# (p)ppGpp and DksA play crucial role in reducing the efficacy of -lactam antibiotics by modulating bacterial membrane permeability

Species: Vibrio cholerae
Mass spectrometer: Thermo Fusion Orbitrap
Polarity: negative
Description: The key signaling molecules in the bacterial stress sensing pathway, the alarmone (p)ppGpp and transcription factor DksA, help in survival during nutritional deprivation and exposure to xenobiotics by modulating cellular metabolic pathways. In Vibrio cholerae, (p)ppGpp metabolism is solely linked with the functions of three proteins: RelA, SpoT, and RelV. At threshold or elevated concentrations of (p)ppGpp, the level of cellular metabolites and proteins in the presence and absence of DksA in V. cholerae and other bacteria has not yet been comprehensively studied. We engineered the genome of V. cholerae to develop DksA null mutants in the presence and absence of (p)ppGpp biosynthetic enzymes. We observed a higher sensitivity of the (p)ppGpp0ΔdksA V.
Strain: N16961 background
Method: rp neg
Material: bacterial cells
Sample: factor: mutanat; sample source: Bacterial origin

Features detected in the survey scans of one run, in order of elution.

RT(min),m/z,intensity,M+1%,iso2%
2.65,260.9994,4.2e3,-,-
2.65,217.8502,4.0e3,-,-
2.65,136.8926,4.0e3,-,-
2.65,232.9446,3.8e3,-,-
2.65,620.0537,3.5e3,-,-
2.65,384.8622,3.4e3,-,-
2.65,197.8522,3.3e3,-,-
2.65,244.8846,3.3e3,-,-
2.65,246.9653,2.9e3,-,-
2.65,177.8446,2.9e3,-,-
2.65,83.0500,2.7e3,-,-
2.65,380.0158,2.6e3,-,-
2.68,193.0118,2.4e4,-,-
2.68,223.9629,6.7e3,-,-
2.68,246.8645,4.7e3,-,-
2.68,156.8947,4.0e3,-,-
2.68,566.0515,3.4e3,-,-
2.68,159.9862,3.1e3,-,-
2.68,263.8557,2.9e3,-,-
2.71,150.9827,1.9e4,-,-
2.71,90.7729,7.4e3,-,-
2.71,91.2347,6.2e3,-,-
2.71,307.8959,5.5e3,-,-
2.71,146.9340,5.2e3,-,-
2.71,213.1132,4.3e3,-,-
2.71,391.8880,4.2e3,-,-
2.71,263.9556,4.0e3,-,-
2.74,275.0100,3.8e4,-,-
2.74,276.0177,2.0e4,-,-
2.74,321.0155,1.8e4,-,-
2.74,389.0030,1.1e4,-,-
2.74,278.0181,1.1e4,-,-
2.74,342.9974,1.1e4,-,-
2.74,217.1194,9.5e3,-,-
2.74,456.9905,6.6e3,-,-
2.74,199.0976,4.5e3,-,-
2.74,229.0830,4.0e3,-,-
2.74,192.9589,4.0e3,-,-
2.74,404.1314,3.8e3,-,-
2.74,128.8779,3.7e3,-,-
